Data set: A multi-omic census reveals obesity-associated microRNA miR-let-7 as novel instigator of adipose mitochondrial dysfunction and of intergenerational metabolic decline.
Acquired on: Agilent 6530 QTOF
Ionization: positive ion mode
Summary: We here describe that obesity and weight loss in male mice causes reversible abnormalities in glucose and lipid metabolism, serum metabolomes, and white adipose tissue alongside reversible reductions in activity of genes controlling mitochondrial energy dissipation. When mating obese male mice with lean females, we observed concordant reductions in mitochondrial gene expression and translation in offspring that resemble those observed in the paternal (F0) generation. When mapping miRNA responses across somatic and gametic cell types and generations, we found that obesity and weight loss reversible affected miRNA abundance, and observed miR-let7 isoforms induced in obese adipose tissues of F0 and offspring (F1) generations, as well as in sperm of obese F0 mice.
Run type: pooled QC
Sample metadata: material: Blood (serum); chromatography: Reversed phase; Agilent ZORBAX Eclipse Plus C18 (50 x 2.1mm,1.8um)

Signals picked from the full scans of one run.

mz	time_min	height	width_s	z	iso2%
289.892	9.63	2.3e3	7	-	-
181.988	9.63	2.0e3	7	-	-
230.890	9.63	2.9e3	6	-	-
89.009	9.63	1.2e3	8	-	-
248.866	9.63	8.8e2	5	-	-
130.160	9.63	7.1e2	5	-	-
87.510	9.64	8.4e2	4	-	-
133.972	9.64	1.3e3	8	-	-
272.915	9.65	8.5e2	4	-	-
151.950	9.65	8.5e2	8	-	-
272.909	9.66	9.3e2	5	-	-
417.849	9.66	7.7e2	7	-	-
190.981	9.67	9.8e2	6	-	-
153.955	9.67	8.1e2	3	-	-
137.967	9.67	8.0e2	3	-	-
149.952	9.67	1.7e3	9	-	-
288.895	9.67	1.6e3	2	-	-
286.893	9.67	1.3e3	4	-	-
67.936	9.68	6.9e2	9	-	-
142.055	9.68	2.7e3	4	-	-
195.994	9.68	2.4e3	19	-	-
56.943	9.68	1.7e3	16	-	-
139.964	9.69	4.1e3	17	-	-
95.972	9.69	9.7e2	5	-	-
297.883	9.69	7.9e2	4	-	-
288.893	9.69	1.8e3	2	-	-
100.932	9.69	1.5e3	11	-	-
259.891	9.69	8.1e2	3	-	-
185.984	9.69	7.9e2	3	-	-
143.960	9.70	2.5e3	13	-	-
285.896	9.70	2.0e3	5	-	-
159.968	9.70	2.0e3	15	-	-
328.916	9.70	1.6e3	8	-	-
145.977	9.70	1.3e3	3	-	-
295.884	9.70	8.5e2	8	-	-
299.908	9.70	7.2e2	5	-	-
247.941	9.70	6.8e2	2	-	-
200.994	9.70	1.3e3	9	-	-
304.893	9.70	1.3e3	4	-	-
180.990	9.71	2.4e3	19	-	-
